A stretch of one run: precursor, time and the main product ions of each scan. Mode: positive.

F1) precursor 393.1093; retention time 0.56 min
peak_mz: 100.993; 131.003; 149.003; 149.020; 150.967; 191.004; 193.028; 197.052; 211.037; 216.021; 229.040; 231.085; 233.040; 237.067; 238.071; 239.034; 240.034; 240.096; 241.068; 247.029; 247.055; 257.042; 258.045; 270.073; 275.057; 365.071; 377.131; 393.108
norm. int.: 13; 14; 15; 14; 15; 15; 25; 14; 23; 16; 33; 15; 13; 17; 13; 65; 18; 21; 41; 14; 15; 100; 15; 14; 72; 16; 18; 35

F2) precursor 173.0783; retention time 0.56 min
peak_mz: 90.973; 98.057; 98.973; 105.035; 106.020; 112.954; 115.958; 118.919; 128.015; 128.051; 130.963; 132.007; 133.006; 137.046; 139.113; 141.094; 146.064; 155.084; 156.079; 157.076; 158.054; 165.140; 168.988; 171.070; 173.076
norm. int.: 15; 14; 12; 13; 15; 9; 13; 13; 8; 15; 14; 14; 7; 16; 14; 13; 12; 12; 11; 13; 16; 14; 15; 13; 100

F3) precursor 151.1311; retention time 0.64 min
peak_mz: 105.965; 106.063; 107.076; 108.038; 110.104; 110.976; 111.008; 120.083; 121.084; 130.016; 132.004; 134.096; 135.104; 136.105; 137.076; 137.115; 139.068; 148.113; 148.976; 149.112; 151.130
norm. int.: 6; 6; 7; 6; 4; 7; 6; 10; 6; 5; 12; 29; 100; 19; 8; 6; 6; 6; 6; 5; 31

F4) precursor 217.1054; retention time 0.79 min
peak_mz: 107.045; 113.959; 124.045; 128.954; 128.983; 131.005; 135.045; 146.061; 147.112; 154.935; 155.081; 159.057; 167.103; 170.966; 174.902; 174.991; 177.003; 177.064; 178.973; 184.043; 193.001; 197.089; 198.188; 200.971; 202.971; 209.096; 217.103
norm. int.: 10; 12; 15; 9; 13; 11; 11; 7; 17; 6; 14; 16; 14; 7; 10; 26; 13; 12; 8; 10; 9; 10; 10; 8; 14; 10; 100

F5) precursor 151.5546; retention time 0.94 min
peak_mz: 107.070; 110.006; 120.080; 128.979; 132.003; 134.097; 135.001; 135.104; 136.107; 137.067; 148.110; 150.010; 150.054
norm. int.: 5; 6; 11; 4; 7; 19; 4; 100; 9; 5; 4; 7; 6

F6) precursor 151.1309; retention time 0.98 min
peak_mz: 107.047; 108.067; 110.981; 116.924; 118.059; 120.079; 121.081; 122.093; 128.022; 128.963; 133.090; 133.941; 134.096; 135.056; 135.104; 136.107; 148.105; 151.130
norm. int.: 5; 6; 8; 5; 4; 9; 6; 5; 6; 5; 4; 6; 46; 5; 100; 10; 5; 23

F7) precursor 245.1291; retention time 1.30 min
peak_mz: 97.060; 105.936; 108.040; 109.100; 120.083; 125.986; 131.000; 137.025; 141.011; 141.066; 146.998; 153.100; 154.072; 156.983; 166.979; 170.963; 173.096; 174.897; 180.952; 197.092; 197.830; 198.037; 198.091; 198.140; 206.989; 209.070; 218.138; 223.075
norm. int.: 7; 7; 8; 7; 6; 5; 5; 7; 6; 19; 6; 7; 7; 6; 5; 6; 7; 5; 6; 100; 5; 5; 21; 6; 6; 6; 5; 7

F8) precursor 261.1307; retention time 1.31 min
peak_mz: 120.081; 130.998; 137.069; 140.985; 141.096; 149.013; 152.065; 155.079; 162.910; 167.080; 174.053; 174.987; 175.026; 181.091; 183.151; 194.976; 197.947; 199.997; 209.908; 215.083; 219.110; 224.060; 226.069; 238.944; 242.086; 245.099; 259.166; 261.128
norm. int.: 7; 8; 9; 8; 9; 8; 10; 7; 9; 16; 8; 17; 9; 9; 9; 6; 9; 8; 9; 6; 6; 7; 9; 9; 8; 9; 10; 100

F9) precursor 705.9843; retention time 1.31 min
peak_mz: 206.971; 261.054; 271.182; 299.097; 354.357; 377.021; 387.993; 420.947; 430.081; 449.129; 456.344; 477.979; 493.944; 495.511; 505.936; 538.154; 544.697; 572.575; 582.014; 602.020; 621.921; 623.029; 636.934; 642.416; 643.258; 644.004; 684.996; 705.991
norm. int.: 14; 10; 11; 14; 11; 11; 9; 9; 11; 9; 12; 10; 10; 13; 10; 11; 10; 15; 12; 10; 9; 10; 9; 10; 9; 100; 10; 23

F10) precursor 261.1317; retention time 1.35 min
peak_mz: 114.947; 115.047; 122.073; 126.095; 128.983; 130.034; 132.101; 133.029; 140.004; 150.008; 166.995; 168.890; 171.110; 172.118; 174.003; 174.989; 182.070; 186.128; 200.027; 206.108; 211.100; 213.089; 216.086; 220.109; 223.036; 237.025; 259.119; 261.129
norm. int.: 4; 4; 4; 4; 7; 5; 4; 4; 5; 4; 6; 4; 8; 5; 4; 8; 4; 4; 4; 5; 6; 4; 9; 4; 5; 4; 10; 100

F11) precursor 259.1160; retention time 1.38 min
peak_mz: 107.086; 128.054; 149.139; 154.084; 155.970; 171.109; 171.953; 173.041; 178.957; 181.077; 181.160; 187.159; 188.954; 193.003; 195.076; 203.987; 215.075; 218.121; 220.118; 237.025; 238.037; 240.096; 244.093; 255.123; 257.094; 257.123; 257.245; 259.114
norm. int.: 9; 11; 12; 8; 12; 8; 12; 9; 9; 9; 8; 10; 14; 9; 12; 9; 11; 11; 8; 9; 10; 8; 10; 9; 16; 9; 11; 100

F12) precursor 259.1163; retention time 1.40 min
peak_mz: 114.042; 121.097; 122.056; 128.141; 130.064; 130.914; 136.022; 150.062; 156.978; 161.903; 169.074; 169.110; 171.114; 176.067; 181.040; 183.024; 196.053; 198.163; 219.127; 220.112; 233.852; 236.079; 240.105; 241.965; 242.093; 257.092; 257.240; 259.113
norm. int.: 11; 11; 10; 11; 22; 10; 14; 11; 13; 12; 12; 12; 11; 12; 14; 10; 16; 10; 10; 10; 11; 11; 11; 12; 23; 10; 10; 100

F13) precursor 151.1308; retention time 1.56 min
peak_mz: 95.080; 105.072; 106.063; 107.070; 110.006; 111.977; 114.936; 120.079; 121.086; 128.990; 132.007; 133.088; 134.096; 135.010; 135.103; 135.142; 136.104; 142.015; 149.022; 151.132
norm. int.: 7; 8; 8; 9; 7; 11; 8; 16; 7; 7; 17; 7; 29; 9; 100; 7; 24; 12; 8; 20

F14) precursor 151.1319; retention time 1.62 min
peak_mz: 93.073; 104.058; 106.068; 107.049; 107.084; 108.081; 110.004; 110.974; 116.014; 116.029; 118.061; 120.079; 128.020; 128.040; 134.096; 135.104; 135.139; 136.102; 136.997; 151.132
norm. int.: 7; 10; 11; 9; 8; 9; 7; 7; 11; 7; 10; 6; 9; 13; 59; 100; 10; 10; 8; 28

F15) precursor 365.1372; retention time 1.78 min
peak_mz: 116.968; 168.994; 183.108; 187.954; 202.971; 218.868; 243.099; 245.055; 258.034; 272.002; 276.058; 279.012; 279.068; 280.087; 281.127; 293.155; 301.038; 301.947; 305.109; 317.096; 321.056; 325.177; 325.215; 333.942; 337.070; 341.200; 363.238; 365.135
norm. int.: 9; 9; 10; 11; 12; 10; 10; 12; 10; 12; 12; 16; 12; 10; 14; 12; 15; 12; 13; 10; 16; 9; 9; 14; 11; 12; 10; 100

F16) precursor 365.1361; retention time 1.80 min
peak_mz: 122.986; 135.116; 137.060; 160.965; 163.075; 181.997; 231.951; 240.012; 241.003; 243.037; 244.962; 274.100; 274.902; 276.018; 276.938; 277.057; 284.108; 310.093; 322.009; 324.024; 324.962; 325.046; 337.249; 341.039; 345.178; 361.125; 362.021; 365.135
norm. int.: 11; 10; 10; 11; 11; 12; 10; 14; 12; 10; 8; 10; 12; 11; 9; 10; 14; 14; 9; 11; 10; 11; 9; 10; 9; 10; 10; 100

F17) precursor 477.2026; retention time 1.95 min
peak_mz: 130.971; 151.124; 172.021; 175.002; 189.971; 191.086; 219.113; 221.070; 235.077; 253.079; 271.095; 272.081; 281.079; 282.079; 283.103; 289.101; 299.090; 300.090; 301.083; 313.206; 317.100; 318.103; 405.072; 449.192; 454.546; 456.553; 461.225; 477.199
norm. int.: 10; 9; 11; 11; 11; 11; 11; 9; 25; 21; 25; 10; 89; 14; 73; 18; 88; 12; 10; 9; 100; 15; 10; 9; 15; 11; 15; 58

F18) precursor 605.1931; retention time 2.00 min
peak_mz: 212.056; 236.082; 253.996; 261.123; 262.126; 280.095; 281.102; 283.103; 299.069; 300.075; 317.080; 318.080; 319.088; 335.089; 336.094; 343.214; 345.077; 363.089; 364.085; 378.156; 378.660; 410.083; 410.151; 410.313; 410.655; 412.719; 479.212; 559.183
norm. int.: 5; 5; 7; 24; 6; 100; 8; 6; 22; 12; 33; 5; 7; 30; 6; 6; 19; 11; 5; 9; 8; 5; 21; 5; 25; 5; 5; 6

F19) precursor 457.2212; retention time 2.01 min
peak_mz: 136.075; 155.080; 197.128; 198.131; 233.128; 261.123; 262.127; 457.219
norm. int.: 17; 8; 35; 6; 5; 100; 15; 5

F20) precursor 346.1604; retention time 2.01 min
peak_mz: 105.996; 132.062; 154.015; 155.081; 159.044; 165.033; 175.003; 181.005; 185.057; 187.009; 211.030; 219.094; 223.010; 230.045; 257.103; 257.257; 265.111; 266.114; 289.104; 299.071; 300.069; 305.064; 314.285; 317.078; 318.081; 335.088; 336.096; 344.048
norm. int.: 13; 13; 14; 15; 15; 15; 27; 14; 14; 16; 14; 14; 15; 16; 73; 16; 14; 33; 14; 45; 26; 14; 15; 78; 39; 100; 30; 13

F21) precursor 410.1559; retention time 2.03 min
peak_mz: 107.054; 136.078; 156.087; 175.002; 189.009; 202.020; 211.141; 212.144; 261.125; 279.954; 280.098; 281.094; 299.066; 300.072; 307.097; 317.081; 318.091; 329.094; 335.093; 337.066; 339.226; 341.252; 347.102; 355.092; 356.050; 374.133; 389.135; 408.368
norm. int.: 10; 9; 10; 9; 9; 17; 16; 9; 24; 9; 100; 15; 21; 11; 9; 26; 10; 15; 27; 9; 9; 11; 13; 10; 14; 10; 13; 9

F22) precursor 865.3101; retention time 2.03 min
peak_mz: 265.059; 299.068; 300.071; 317.079; 318.081; 333.050; 335.091; 336.103; 339.996; 341.053; 343.056; 345.074; 346.079; 349.071; 358.754; 363.086; 364.093; 366.089; 405.093; 431.056; 559.185; 560.188; 564.683; 605.191; 605.271; 606.193; 607.212; 624.212
norm. int.: 5; 31; 6; 33; 7; 12; 35; 9; 4; 8; 5; 100; 19; 8; 5; 77; 12; 6; 5; 5; 39; 16; 4; 83; 5; 41; 5; 7

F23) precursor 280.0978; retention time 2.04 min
peak_mz: 107.046; 113.073; 124.005; 136.074; 147.011; 147.040; 152.114; 153.065; 155.080; 163.004; 167.069; 168.046; 168.079; 175.005; 190.954; 193.018; 212.076; 219.113; 220.106; 223.001; 223.063; 234.114; 241.021; 261.118; 262.127; 265.257; 272.056; 280.095
norm. int.: 25; 7; 8; 35; 14; 7; 7; 14; 12; 8; 8; 7; 7; 7; 8; 7; 8; 7; 7; 11; 8; 7; 12; 44; 7; 7; 7; 100

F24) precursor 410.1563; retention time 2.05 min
peak_mz: 107.050; 136.077; 146.059; 154.074; 155.082; 203.059; 229.044; 261.120; 279.760; 280.096; 280.830; 281.096; 282.100; 282.216; 299.071; 305.079; 306.710; 317.082; 321.062; 321.123; 331.101; 335.094; 336.099; 341.233; 375.053; 389.724; 395.121; 410.152
norm. int.: 9; 6; 5; 11; 13; 5; 6; 23; 5; 100; 5; 6; 6; 5; 15; 4; 5; 24; 5; 5; 5; 13; 5; 7; 5; 4; 5; 5

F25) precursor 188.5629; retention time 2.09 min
peak_mz: 98.973; 107.048; 109.075; 120.966; 126.021; 128.040; 129.955; 134.096; 136.046; 137.049; 137.067; 138.017; 144.033; 145.043; 145.931; 146.056; 150.038; 151.124; 159.043; 161.997; 164.941; 167.112; 168.049; 174.021; 177.053; 182.091; 183.037; 186.062
norm. int.: 10; 10; 10; 10; 10; 12; 9; 9; 13; 11; 9; 10; 10; 11; 15; 10; 9; 12; 28; 12; 10; 12; 81; 9; 100; 10; 10; 11

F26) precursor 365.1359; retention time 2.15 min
peak_mz: 101.957; 140.976; 149.064; 167.067; 177.995; 179.040; 197.122; 200.039; 219.973; 230.937; 232.846; 257.053; 259.077; 261.127; 261.913; 267.049; 285.058; 305.087; 317.079; 323.101; 325.062; 325.210; 335.089; 343.089; 343.114; 345.065; 363.075; 365.138
norm. int.: 10; 10; 10; 13; 13; 15; 10; 11; 13; 10; 10; 13; 11; 10; 12; 12; 15; 14; 10; 11; 10; 11; 10; 14; 13; 9; 11; 100

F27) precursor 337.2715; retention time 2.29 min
peak_mz: 94.076; 150.066; 151.148; 154.072; 157.914; 172.118; 178.997; 187.077; 217.096; 218.182; 219.027; 219.269; 264.952; 271.002; 274.038; 278.261; 279.115; 281.087; 285.764; 287.064; 289.108; 296.052; 296.138; 305.982; 329.961; 335.052; 335.256; 337.269
norm. int.: 14; 13; 12; 13; 10; 15; 11; 8; 14; 10; 9; 16; 10; 9; 12; 10; 10; 13; 14; 15; 15; 9; 11; 15; 11; 9; 16; 100

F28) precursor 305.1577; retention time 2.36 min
peak_mz: 128.063; 141.970; 147.114; 161.069; 162.053; 164.155; 166.016; 167.999; 176.940; 180.992; 209.989; 216.062; 224.015; 225.116; 227.140; 227.172; 229.032; 231.058; 231.136; 237.099; 253.958; 262.925; 264.124; 269.223; 273.169; 289.236; 301.111; 305.156
norm. int.: 8; 10; 7; 10; 10; 7; 8; 8; 7; 7; 7; 8; 9; 8; 9; 8; 10; 9; 8; 9; 8; 8; 8; 7; 11; 7; 8; 100

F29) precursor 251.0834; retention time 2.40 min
peak_mz: 105.017; 110.974; 131.003; 141.040; 146.993; 149.945; 162.076; 175.120; 177.910; 188.039; 189.089; 195.043; 204.118; 206.053; 206.994; 207.057; 207.912; 208.952; 222.080; 227.136; 230.082; 232.057; 237.114; 239.233; 249.085; 249.120; 249.191; 251.082
norm. int.: 12; 8; 9; 11; 6; 7; 7; 5; 6; 8; 5; 8; 9; 5; 6; 7; 7; 7; 6; 6; 10; 7; 8; 8; 8; 6; 6; 100

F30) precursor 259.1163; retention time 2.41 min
peak_mz: 98.973; 99.053; 107.045; 119.002; 128.988; 136.076; 139.146; 140.950; 148.101; 174.087; 179.056; 179.994; 181.094; 182.089; 197.981; 198.076; 209.032; 227.135; 229.165; 233.065; 235.053; 237.083; 237.126; 246.059; 251.130; 257.193; 257.245; 259.116
norm. int.: 12; 13; 14; 14; 12; 30; 11; 11; 11; 13; 12; 15; 14; 15; 12; 14; 16; 12; 11; 12; 12; 16; 12; 16; 13; 13; 16; 100

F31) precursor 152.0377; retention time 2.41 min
peak_mz: 91.056; 95.074; 104.048; 110.014; 111.010; 112.076; 115.006; 116.942; 120.080; 121.995; 122.096; 132.000; 133.045; 134.096; 134.943; 135.104; 135.969; 136.108; 142.041; 145.010; 146.008; 146.037; 149.149; 150.008; 150.128
norm. int.: 13; 9; 14; 12; 11; 11; 7; 12; 25; 17; 12; 11; 12; 38; 10; 71; 11; 29; 15; 10; 8; 13; 16; 10; 100

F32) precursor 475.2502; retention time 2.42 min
peak_mz: 158.020; 161.064; 165.097; 181.102; 230.097; 235.090; 249.119; 251.082; 252.008; 252.077; 261.092; 267.044; 287.083; 291.076; 292.100; 293.067; 295.180; 301.059; 305.074; 309.085; 324.987; 362.139; 364.996; 450.057; 450.543; 457.182; 459.539; 473.239
norm. int.: 8; 8; 8; 9; 8; 7; 21; 100; 7; 8; 9; 13; 8; 15; 8; 14; 8; 9; 8; 7; 10; 8; 8; 9; 10; 12; 8; 12

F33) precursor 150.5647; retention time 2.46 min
peak_mz: 91.057; 108.021; 110.004; 116.924; 118.063; 120.083; 122.091; 128.020; 128.983; 132.005; 133.075; 134.008; 134.094; 135.104; 136.111; 149.010
norm. int.: 10; 12; 7; 9; 8; 9; 7; 5; 7; 9; 8; 7; 40; 100; 8; 7

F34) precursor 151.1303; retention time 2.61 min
peak_mz: 97.013; 110.974; 120.077; 127.027; 132.002; 132.059; 134.096; 135.104; 135.953; 136.107; 149.122; 151.132
norm. int.: 11; 9; 8; 10; 8; 10; 32; 100; 5; 14; 8; 34

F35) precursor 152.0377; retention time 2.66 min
peak_mz: 93.055; 104.052; 107.072; 109.075; 110.007; 119.078; 120.080; 121.036; 121.099; 121.995; 128.036; 132.001; 134.066; 134.096; 135.104; 136.106; 136.878; 148.001; 148.113; 149.125; 150.127
norm. int.: 12; 13; 7; 11; 12; 14; 13; 9; 10; 12; 8; 12; 6; 42; 87; 16; 5; 8; 12; 8; 100

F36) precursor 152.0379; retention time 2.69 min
peak_mz: 105.068; 116.933; 119.028; 120.082; 121.082; 128.044; 128.988; 132.001; 133.086; 134.096; 135.104; 136.106; 137.043; 140.983; 143.032; 146.064; 150.008; 150.127; 150.156
norm. int.: 8; 4; 10; 8; 6; 15; 7; 16; 5; 33; 53; 23; 6; 7; 7; 5; 6; 100; 11

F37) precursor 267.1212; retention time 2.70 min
peak_mz: 124.985; 125.070; 128.961; 146.059; 152.065; 167.015; 167.051; 177.009; 181.059; 181.095; 182.102; 185.130; 203.102; 209.083; 210.078; 211.085; 219.039; 221.135; 227.054; 235.089; 236.899; 237.051; 248.073; 255.064; 257.076; 265.110; 265.176; 267.118
norm. int.: 12; 14; 12; 14; 17; 15; 12; 12; 13; 67; 27; 14; 15; 17; 15; 21; 14; 12; 13; 12; 12; 15; 19; 12; 28; 13; 12; 100

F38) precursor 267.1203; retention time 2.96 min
peak_mz: 111.119; 120.083; 156.951; 159.090; 165.089; 168.087; 179.104; 180.035; 180.104; 183.119; 185.887; 209.077; 211.135; 221.123; 226.093; 229.086; 229.177; 234.144; 235.254; 239.064; 242.102; 244.090; 246.119; 248.118; 248.143; 249.135; 257.113; 267.118
norm. int.: 13; 12; 10; 11; 9; 9; 17; 12; 12; 9; 12; 16; 13; 12; 12; 10; 10; 12; 10; 18; 10; 12; 10; 10; 11; 10; 12; 100

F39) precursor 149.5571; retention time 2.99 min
peak_mz: 90.902; 94.065; 109.993; 112.061; 118.066; 120.079; 121.027; 122.021; 124.010; 130.033; 131.064; 132.003; 134.057; 134.095; 135.104; 136.102; 140.039; 143.053; 147.054
norm. int.: 9; 7; 11; 5; 7; 5; 7; 6; 10; 13; 9; 14; 9; 43; 100; 28; 13; 11; 20

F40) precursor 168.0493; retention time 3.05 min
peak_mz: 91.058; 105.133; 108.046; 109.065; 110.062; 112.048; 115.053; 116.057; 117.058; 121.097; 123.080; 124.078; 124.994; 125.983; 128.108; 130.061; 131.073; 134.022; 136.050; 141.059; 142.067; 143.993; 155.009; 158.035; 163.083; 168.050
norm. int.: 46; 59; 46; 47; 33; 34; 53; 46; 48; 37; 47; 33; 25; 52; 45; 55; 38; 55; 21; 32; 100; 45; 44; 41; 37; 55

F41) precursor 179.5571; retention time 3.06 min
peak_mz: 101.001; 103.031; 106.063; 106.088; 107.046; 111.088; 120.040; 124.974; 130.068; 136.039; 137.048; 146.054; 150.979; 155.071; 159.043; 160.047; 160.077; 161.964; 166.070; 168.049; 169.065; 170.009; 170.103; 170.974; 176.014; 176.037; 177.022; 177.055
norm. int.: 7; 10; 7; 9; 12; 7; 13; 11; 7; 10; 12; 21; 10; 8; 44; 21; 12; 8; 11; 100; 8; 8; 10; 11; 8; 11; 10; 31

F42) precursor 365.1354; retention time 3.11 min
peak_mz: 130.007; 131.080; 152.945; 153.134; 155.067; 212.149; 214.025; 233.132; 235.113; 272.134; 288.040; 299.087; 299.142; 309.047; 313.099; 315.147; 317.146; 322.216; 330.098; 342.087; 343.179; 343.683; 344.177; 345.119; 345.156; 353.193; 363.143; 365.135
norm. int.: 15; 12; 12; 11; 24; 13; 12; 12; 13; 11; 11; 12; 12; 12; 13; 11; 11; 10; 10; 11; 11; 12; 12; 10; 12; 11; 12; 100

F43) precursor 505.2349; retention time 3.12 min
peak_mz: 193.133; 249.088; 250.093; 267.097; 285.111; 287.146; 295.096; 296.098; 297.096; 303.123; 304.129; 313.105; 314.107; 316.140; 331.115; 332.118; 333.116; 490.260; 503.208; 505.231
norm. int.: 7; 19; 6; 24; 25; 5; 61; 14; 5; 19; 6; 100; 14; 5; 73; 10; 5; 4; 4; 40

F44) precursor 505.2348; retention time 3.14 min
peak_mz: 195.096; 205.019; 223.024; 233.122; 249.090; 251.112; 252.087; 267.101; 274.038; 285.115; 295.096; 296.045; 296.100; 297.098; 297.128; 303.122; 313.107; 314.105; 315.104; 315.148; 328.996; 331.116; 332.120; 415.152; 434.180; 477.231; 479.286; 505.236
norm. int.: 8; 10; 7; 9; 24; 7; 7; 40; 7; 35; 59; 8; 11; 7; 7; 30; 100; 22; 8; 7; 7; 62; 9; 8; 9; 9; 7; 25

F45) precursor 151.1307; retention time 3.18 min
peak_mz: 93.075; 111.042; 117.981; 118.061; 120.082; 124.112; 125.049; 126.035; 132.001; 133.084; 134.096; 135.038; 135.104; 136.107; 142.018; 149.061; 151.130
norm. int.: 10; 6; 8; 8; 24; 6; 8; 9; 10; 7; 43; 6; 100; 16; 6; 9; 20

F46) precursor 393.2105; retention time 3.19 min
peak_mz: 99.011; 149.042; 188.121; 189.037; 190.034; 193.078; 194.041; 198.073; 204.975; 209.133; 231.055; 235.096; 248.134; 299.070; 303.024; 307.131; 313.354; 320.012; 328.073; 329.079; 339.992; 345.241; 347.182; 349.109; 354.110; 359.021; 370.201; 393.208
norm. int.: 3; 3; 3; 3; 3; 4; 3; 3; 3; 3; 3; 3; 3; 4; 3; 4; 3; 3; 3; 4; 3; 3; 4; 5; 4; 4; 3; 100

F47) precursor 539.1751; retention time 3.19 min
peak_mz: 107.974; 142.932; 151.031; 181.053; 195.035; 221.073; 231.067; 233.068; 235.994; 260.976; 266.097; 313.154; 321.021; 327.225; 365.133; 375.202; 414.991; 419.222; 421.258; 423.139; 441.427; 447.927; 451.113; 457.995; 465.114; 485.067; 526.541; 539.173
norm. int.: 6; 5; 6; 6; 9; 6; 7; 6; 7; 6; 7; 5; 7; 7; 5; 7; 7; 23; 6; 6; 5; 7; 5; 5; 7; 6; 7; 100

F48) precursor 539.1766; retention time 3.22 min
peak_mz: 188.064; 206.039; 209.038; 219.033; 225.110; 241.065; 251.130; 262.903; 301.045; 301.100; 323.912; 324.998; 331.112; 335.140; 363.143; 366.839; 371.078; 380.053; 397.181; 407.376; 419.220; 420.804; 426.478; 435.235; 498.475; 511.313; 516.502; 539.174
norm. int.: 12; 11; 12; 13; 10; 11; 10; 16; 11; 11; 10; 12; 10; 10; 10; 10; 10; 9; 10; 11; 19; 10; 11; 12; 13; 11; 12; 100

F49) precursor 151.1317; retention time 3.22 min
peak_mz: 117.068; 119.071; 120.084; 120.109; 121.089; 131.998; 134.099; 134.938; 135.042; 135.104; 135.125; 136.080; 136.106; 136.929; 137.060; 137.113; 148.113; 151.128
norm. int.: 8; 9; 9; 7; 8; 6; 48; 6; 7; 100; 7; 7; 18; 5; 5; 8; 5; 22

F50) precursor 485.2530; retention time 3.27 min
peak_mz: 121.080; 130.998; 155.081; 183.145; 193.131; 211.144; 212.144; 234.193; 243.003; 246.063; 265.130; 271.006; 277.152; 291.125; 292.136; 293.043; 324.159; 341.142; 348.102; 352.164; 372.176; 423.094; 457.119; 463.057; 464.252; 465.246; 483.257; 485.247
norm. int.: 18; 13; 13; 14; 16; 57; 25; 14; 13; 13; 14; 12; 12; 14; 16; 13; 15; 15; 13; 17; 12; 14; 15; 16; 13; 17; 80; 100

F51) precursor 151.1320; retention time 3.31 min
peak_mz: 92.046; 104.058; 105.053; 106.067; 106.992; 115.962; 119.071; 120.080; 121.092; 122.014; 122.085; 128.018; 132.004; 133.091; 134.095; 135.104; 136.107; 144.026; 148.113; 151.130
norm. int.: 5; 5; 7; 6; 6; 6; 6; 7; 6; 5; 6; 6; 10; 7; 20; 100; 32; 6; 4; 24

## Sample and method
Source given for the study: mixed oral bacterial isolates
Instrument: maXis
Material: biofilm extract
Data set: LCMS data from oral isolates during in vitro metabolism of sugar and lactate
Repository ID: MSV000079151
